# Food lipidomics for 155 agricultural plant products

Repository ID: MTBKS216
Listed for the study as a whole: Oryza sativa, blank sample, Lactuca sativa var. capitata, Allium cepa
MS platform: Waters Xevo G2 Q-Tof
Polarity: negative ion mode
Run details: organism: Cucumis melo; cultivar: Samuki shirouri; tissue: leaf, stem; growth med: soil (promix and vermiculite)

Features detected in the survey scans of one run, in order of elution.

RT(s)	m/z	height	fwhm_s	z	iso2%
428	672.4597	2.1e2	2	-	-
428	1421.9577	5.1e2	3	-	-
428	692.4446	2.9e2	2	-	-
428	133.0434	2.8e2	3	-	-
428	144.8847	2.7e2	1	-	-
428	148.0514	2.2e2	2	-	-
429	137.0107	2.1e2	2	-	-
429	124.0490	2.1e2	3	-	-
429	159.9756	2.5e2	5	-	-
429	1441.9138	2.5e2	4	-	-
429	180.8350	6.3e2	2	-	-
429	199.8048	5.3e2	4	-	-
429	107.0257	2.0e2	3	-	-
430	322.7133	3.3e2	2	-	-
430	696.4819	2.0e2	3	-	-
430	695.4695	6.7e2	7	-	-
430	938.5346	3.6e2	4	-	-
430	951.5070	2.6e2	4	-	-
430	493.4945	6.9e2	2	-	-
430	1446.9455	3.2e2	6	-	-
431	697.4724	3.5e2	2	-	-
431	1443.9420	2.1e2	2	-	-
431	137.0359	4.4e2	2	-	-
431	123.0552	2.6e2	3	-	-
431	727.4234	2.4e2	2	-	-
431	672.4796	2.0e2	2	-	-
431	1445.9658	4.4e2	2	-	-
431	106.0410	2.2e2	2	-	-
432	1395.9369	3.0e2	2	-	-
432	694.4530	2.8e2	2	-	-
432	101.9339	2.2e2	1	-	-
432	562.5243	6.2e2	2	-	-
432	162.8409	2.0e2	4	-	-
433	1448.9746	5.4e2	9	-	-
433	563.5456	2.1e2	2	-	-
433	754.4331	2.3e2	3	-	-
433	134.0398	2.5e2	2	-	-
433	1423.9713	2.3e2	2	-	-
434	1421.9586	2.7e2	5	-	-
434	221.8403	2.5e2	3	-	-
434	219.8465	4.2e2	2	-	-
434	146.9580	2.6e2	3	-	-
434	148.0548	2.4e2	2	-	-
434	142.8838	2.0e2	2	-	-
434	1445.9547	5.3e2	2	-	-
434	697.4600	4.6e2	2	-	-
434	199.8029	4.4e2	4	-	-
434	201.8054	3.0e2	2	-	-
434	732.4439	2.4e2	1	-	-
434	134.0350	2.3e2	2	-	-
435	937.5380	4.4e2	5	-	-
435	954.5229	3.1e2	1	-	-
435	320.7208	2.9e2	2	-	-
435	124.0513	2.2e2	4	-	-
435	116.9268	2.2e2	1	-	-
435	756.4516	1.9e2	2	-	-
435	819.5976	6.1e2	4	-	-
435	692.4160	2.2e2	2	-	-
436	138.0171	3.8e2	2	-	-
436	696.4789	2.2e2	2	-	-
436	195.8101	6.6e2	3	-	-
436	1446.9569	5.0e2	2	-	-
436	1448.9508	3.6e2	3	-	-
436	136.0548	2.6e2	2	-	-
436	941.7597	2.0e2	4	-	-
436	150.0638	2.0e2	2	-	-
437	257.8202	2.8e2	3	-	-
437	697.4862	2.6e2	3	-	-
437	939.5412	3.1e2	2	-	-
437	1448.9792	3.1e2	2	1	25
437	320.7150	4.3e2	2	-	-
437	694.4452	6.0e2	1	-	-
437	1421.9361	2.6e2	2	-	-
437	732.4537	2.1e2	3	-	-
438	106.0401	2.3e2	3	-	-
438	324.7167	2.0e2	2	-	-
438	106.0370	3.3e2	3	-	-
438	820.6025	2.9e2	2	-	-
438	939.5569	3.0e2	3	-	-
438	896.7128	3.9e2	2	-	-
438	144.9231	2.0e2	4	-	-
439	137.0067	2.4e2	3	-	-
439	1423.9756	5.3e2	1	-	-
439	951.5282	3.0e2	2	-	-
439	144.8820	2.9e2	9	-	-
439	800.5441	2.8e2	4	-	-
439	160.8386	2.1e2	3	-	-
439	938.5372	3.3e2	2	-	-
439	754.4248	2.0e2	7	-	-
440	123.0558	2.8e2	3	-	-
440	732.4500	2.4e2	3	-	-
440	691.4364	7.0e2	3	-	-
440	124.0533	3.1e2	4	-	-
440	1445.9307	2.4e2	3	-	-
441	159.9763	4.2e2	5	-	-
441	1449.9895	3.4e2	1	-	-
441	1447.9642	2.7e2	4	-	-
441	695.4651	6.4e2	6	-	-
441	142.8810	3.8e2	2	-	-
441	938.5530	2.3e2	2	-	-
441	670.4574	6.0e2	5	-	-
441	800.5591	2.5e2	2	-	-
441	939.5395	2.3e2	2	-	-
442	562.5258	4.0e2	4	-	-
442	134.0356	2.6e2	5	-	-
442	1421.9447	2.5e2	2	-	-
442	137.0374	2.4e2	2	-	-
442	182.8373	2.8e2	1	-	-
442	754.4404	2.6e2	4	-	-
442	148.0499	2.5e2	2	-	-
442	101.9308	3.3e2	2	-	-
442	697.4824	3.0e2	3	-	-
442	199.8032	3.5e2	4	-	-
442	1424.9672	2.4e2	3	-	-
442	692.4471	2.3e2	2	-	-
443	1449.9644	3.9e2	2	-	-
443	299.2040	5.1e2	2	-	-
443	257.8199	3.4e2	2	-	-
443	1450.9969	2.5e2	4	-	-
443	134.8945	3.8e2	1	-	-
443	1423.9611	3.2e2	4	-	-
444	734.4618	2.5e2	2	-	-
444	691.4441	5.3e2	2	-	-
444	300.2088	4.2e2	2	-	-
444	672.4777	3.9e2	3	-	-
444	1450.0051	3.0e2	5	-	-
444	562.5306	2.4e2	3	-	-
445	299.1990	3.9e2	3	-	-
445	951.5023	2.6e2	4	-	-
445	261.8916	2.2e2	1	-	-
445	937.5361	5.6e2	8	-	-
446	694.4482	3.4e2	2	-	-
446	137.0285	3.1e2	2	-	-
446	299.2024	5.2e2	2	-	-
446	142.8850	2.7e2	4	-	-
446	219.8476	4.0e2	3	-	-
447	754.4409	3.1e2	1	-	-
447	112.9998	2.8e2	1	-	-
447	148.0501	3.6e2	2	-	-
447	734.4590	2.7e2	1	-	-
447	134.0313	2.8e2	1	-	-
447	561.5247	4.0e2	1	-	-
447	255.8173	2.8e2	1	-	-
447	696.4803	2.7e2	3	-	-
448	180.8409	7.0e2	9	-	-
448	694.4582	3.2e2	4	-	-
448	142.8814	2.8e2	2	-	-
448	672.4853	3.8e2	1	-	-
448	1447.9768	3.2e2	3	-	-
448	123.0544	3.0e2	2	-	-
448	221.8396	2.8e2	2	-	-
448	124.0556	2.2e2	1	-	-
448	562.5296	2.0e2	4	-	-
449	672.4730	3.3e2	4	-	-
449	756.4485	2.4e2	2	-	-
450	1443.9124	3.5e2	2	-	-
450	1399.9571	3.4e2	2	-	-
450	322.7119	3.6e2	2	-	-
450	561.5281	3.2e2	2	-	-
450	732.4540	2.1e2	2	-	-
450	937.5445	4.4e2	1	-	-
450	159.9749	2.5e2	5	-	-
450	134.8973	2.1e2	2	-	-
450	1451.9889	2.1e2	2	-	-
450	221.8414	2.9e2	3	-	-
451	136.0509	2.4e2	2	-	-
451	180.8384	7.3e2	5	-	-
451	697.4886	2.7e2	4	-	-
451	153.8703	2.6e2	1	-	-
451	670.4515	5.4e2	2	-	-
451	148.0504	3.1e2	3	-	-
451	1445.9823	2.4e2	2	-	-
452	938.5398	6.6e2	2	-	-
452	144.8780	3.4e2	6	-	-
452	952.5251	2.7e2	3	-	-
453	107.0248	2.3e2	3	-	-
453	221.8451	2.1e2	2	-	-
453	692.4348	1.9e2	2	-	-
453	939.5538	2.6e2	2	-	-
453	159.9781	2.4e2	1	-	-
453	1449.9763	2.0e2	6	-	-
453	219.8427	3.0e2	2	-	-
453	123.0562	2.9e2	5	-	-
453	943.7671	4.2e2	4	1	-
454	670.4637	7.6e2	2	-	-
454	322.7174	4.1e2	4	-	-
454	221.8397	2.8e2	2	-	-
454	692.4465	2.2e2	3	-	-
454	122.0364	3.3e2	3	-	-
455	734.4587	3.4e2	2	-	-
455	187.9383	2.8e2	1	-	-
455	672.4738	2.7e2	2	-	-
455	938.5276	4.4e2	3	-	-
455	257.8165	2.5e2	3	-	-
455	732.4442	2.4e2	6	-	-
456	144.8819	5.7e2	5	-	-
456	320.7132	3.3e2	4	-	-
456	255.8204	2.6e2	5	-	-
456	101.9315	4.2e2	3	-	-
456	221.8449	2.1e2	4	-	-
